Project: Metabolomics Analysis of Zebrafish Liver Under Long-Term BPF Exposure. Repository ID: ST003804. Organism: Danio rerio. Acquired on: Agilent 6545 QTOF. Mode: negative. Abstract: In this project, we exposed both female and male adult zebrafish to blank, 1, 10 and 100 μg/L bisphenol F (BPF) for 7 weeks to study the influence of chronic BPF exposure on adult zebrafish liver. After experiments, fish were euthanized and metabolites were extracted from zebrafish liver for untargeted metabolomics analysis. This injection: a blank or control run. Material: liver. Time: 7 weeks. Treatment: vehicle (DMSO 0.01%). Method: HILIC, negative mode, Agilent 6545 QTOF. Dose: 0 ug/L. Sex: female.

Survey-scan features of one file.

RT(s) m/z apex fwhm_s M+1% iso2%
323 187.1 3.6e2 9 - -
323 233.9 3.5e2 31 - -
324 446.1 5.2e2 13 - -
324 157.1 4.0e2 51 - -
324 560.9 3.9e2 45 - -
324 349.0 3.8e2 8 - -
325 339.9 6.4e2 66 - -
325 173.1 4.3e2 10 - -
325 157.1 3.9e2 21 - -
325 237.1 3.8e2 23 - -
326 195.0 5.1e2 7 - -
326 395.9 3.8e2 18 - -
326 325.2 2.6e2 15 - -
327 345.0 5.2e2 15 - -
327 311.2 3.6e2 20 - -
327 78.0 3.0e2 11 - -
327 294.9 2.9e2 17 - -
328 327.0 6.5e2 9 - -
328 245.1 3.8e2 8 - -
329 476.8 5.8e2 22 - -
329 473.8 4.8e2 21 - -
330 347.0 6.6e2 9 - -
330 175.0 6.1e2 30 - -
330 339.0 3.9e2 5 - -
330 329.0 3.0e2 10 - -
331 269.0 5.6e2 8 - -
331 365.0 4.8e2 11 - -
331 301.0 4.3e2 6 - -
331 430.8 3.2e2 5 - -
331 406.9 2.8e2 21 - -
331 269.1 2.7e2 4 - -
333 278.0 7.0e2 8 - -
333 375.1 5.8e2 8 - -
333 276.0 4.0e2 5 - -
333 280.1 3.5e2 8 - -
334 290.1 4.4e2 7 - -
334 236.1 4.3e2 7 - -
335 238.0 3.8e2 6 - -
335 161.0 2.6e2 20 - -
335 125.9 2.5e2 6 - -
